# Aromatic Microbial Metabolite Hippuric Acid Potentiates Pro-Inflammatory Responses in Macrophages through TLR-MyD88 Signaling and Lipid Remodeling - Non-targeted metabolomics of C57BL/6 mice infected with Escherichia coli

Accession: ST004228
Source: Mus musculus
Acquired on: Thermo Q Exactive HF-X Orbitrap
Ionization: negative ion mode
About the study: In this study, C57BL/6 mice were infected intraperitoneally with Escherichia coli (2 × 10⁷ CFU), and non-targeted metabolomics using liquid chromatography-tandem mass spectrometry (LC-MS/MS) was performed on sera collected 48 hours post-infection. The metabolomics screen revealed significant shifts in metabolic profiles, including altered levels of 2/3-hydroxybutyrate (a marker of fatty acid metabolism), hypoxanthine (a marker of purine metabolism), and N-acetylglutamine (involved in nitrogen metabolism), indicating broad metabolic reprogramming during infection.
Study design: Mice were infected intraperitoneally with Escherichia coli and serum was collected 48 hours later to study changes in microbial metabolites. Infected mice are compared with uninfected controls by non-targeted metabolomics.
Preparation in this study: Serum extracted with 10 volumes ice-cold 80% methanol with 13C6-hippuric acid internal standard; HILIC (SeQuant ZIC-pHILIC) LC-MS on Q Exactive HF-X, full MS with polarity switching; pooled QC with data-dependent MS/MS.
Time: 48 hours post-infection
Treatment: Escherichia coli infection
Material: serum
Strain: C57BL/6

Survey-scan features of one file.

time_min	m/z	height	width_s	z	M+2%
11.18	96.9600	1.0e8	4	1	3
11.18	288.9872	7.0e6	16	1	2
11.20	264.9425	1.0e7	9	1	5
11.20	166.9750	7.2e6	6	1	-
11.20	78.9590	6.6e6	9	-	-
11.24	96.9600	1.6e8	7	1	5
11.24	272.9242	2.1e7	18	1	4
11.26	96.9600	1.6e8	4	1	5
11.26	194.9274	9.2e7	10	1	9
11.30	96.9600	1.5e8	6	-	-
11.30	111.0087	4.4e6	21	-	-
11.33	98.9558	4.6e6	7	-	-
11.39	174.9566	1.7e8	20	-	-
11.46	156.9460	4.2e7	12	-	-
11.50	94.9806	8.0e6	12	-	-
11.56	156.9460	3.8e7	10	-	-
11.58	526.8851	6.7e6	87	1	5
11.71	192.0230	5.0e6	10	-	-
11.76	156.9460	3.3e7	7	-	-
11.91	156.9461	3.3e7	5	-	-
11.91	350.9208	3.2e7	132	-	-
11.99	156.9461	3.3e7	10	-	-
12.06	94.9806	7.2e6	19	-	-
12.12	191.0198	1.8e7	6	-	-
12.14	174.9567	1.1e8	6	-	-
12.16	156.9461	3.0e7	5	-	-
12.21	174.9566	1.1e8	18	-	-
12.21	191.0198	1.7e7	19	-	-
12.23	156.9461	3.0e7	8	-	-
12.40	156.9461	2.9e7	7	-	-
12.44	274.8822	1.2e7	59	-	-
12.44	94.9806	6.6e6	6	-	-
12.50	156.9460	2.7e7	8	-	-
12.53	219.1755	4.4e6	24	-	-
12.61	174.9566	1.0e8	45	-	-
12.67	156.9461	2.8e7	26	-	-
12.70	191.0198	1.1e7	38	-	-
12.74	219.1755	4.2e6	9	-	-
12.82	94.9806	6.6e6	24	-	-
13.08	94.9806	6.3e6	7	-	-
13.12	254.9818	4.2e6	6	-	-
13.16	94.9806	6.1e6	9	-	-
13.19	254.9818	4.9e6	6	1	4
13.40	156.9461	2.5e7	16	-	-
13.49	94.9806	6.2e6	15	-	-
13.57	156.9461	2.2e7	6	-	-
13.57	191.0198	7.9e6	17	-	-
13.66	174.9567	8.7e7	10	-	-
13.70	219.1756	4.2e6	10	-	-
13.78	156.9461	2.3e7	11	-	-
13.80	191.0198	6.3e6	31	-	-
13.80	94.9806	6.2e6	19	-	-
13.83	156.9461	2.3e7	9	-	-
13.98	173.1046	4.6e6	7	-	-
14.12	156.9461	2.3e7	9	-	-
14.30	94.9806	6.0e6	24	-	-
14.32	174.9567	8.4e7	24	-	-
14.32	156.9461	2.3e7	15	-	-
14.44	156.9461	2.3e7	10	-	-
14.68	156.9461	2.4e7	18	-	-
14.68	94.9806	5.8e6	15	-	-
14.89	94.9806	5.9e6	12	-	-
15.02	94.9806	5.7e6	11	-	-
15.06	156.9461	2.2e7	14	-	-
15.17	174.9566	8.5e7	53	-	-
15.17	94.9806	6.1e6	15	-	-
15.19	156.9461	2.3e7	9	-	-
15.19	219.1755	4.3e6	32	-	-
15.42	94.9806	5.5e6	6	-	-
15.46	219.1755	4.2e6	22	-	-
15.57	156.9461	2.2e7	15	-	-
15.57	274.8822	9.9e6	122	-	-
15.66	94.9806	5.5e6	18	-	-
15.82	100.9856	8.9e6	3	-	-
15.82	196.9387	6.9e6	10	-	-
15.87	94.9806	6.0e6	23	-	-
15.89	122.9675	2.0e7	3	-	-
15.89	144.9754	1.7e7	6	-	-
15.89	162.9602	1.5e7	5	-	-
15.89	166.9574	1.2e7	5	-	-
15.89	188.9394	1.0e7	5	-	-
15.95	196.9387	1.5e7	19	-	-
15.95	258.9132	5.2e6	7	-	-
15.97	218.9207	4.2e6	26	-	-
15.99	162.9601	1.0e8	6	-	-
15.99	188.9394	7.0e7	6	-	-
16.04	100.9856	6.1e7	3	1	-
16.04	96.9883	1.0e7	9	-	-
16.06	80.0118	7.0e6	19	1	-
16.06	145.9835	5.8e6	9	-	-
16.08	184.9680	1.8e7	19	1	2
16.08	272.9219	9.1e6	17	1	2
16.08	258.9132	5.9e6	19	-	-
16.10	96.9883	1.1e7	7	-	-
16.10	312.9145	7.7e6	16	1	-
16.12	162.9601	1.5e8	8	1	1
16.12	188.9394	1.0e8	8	1	1
16.12	100.9856	7.1e7	7	1	1
16.12	144.9754	4.3e7	15	1	1
16.12	347.8860	2.8e7	12	1	-
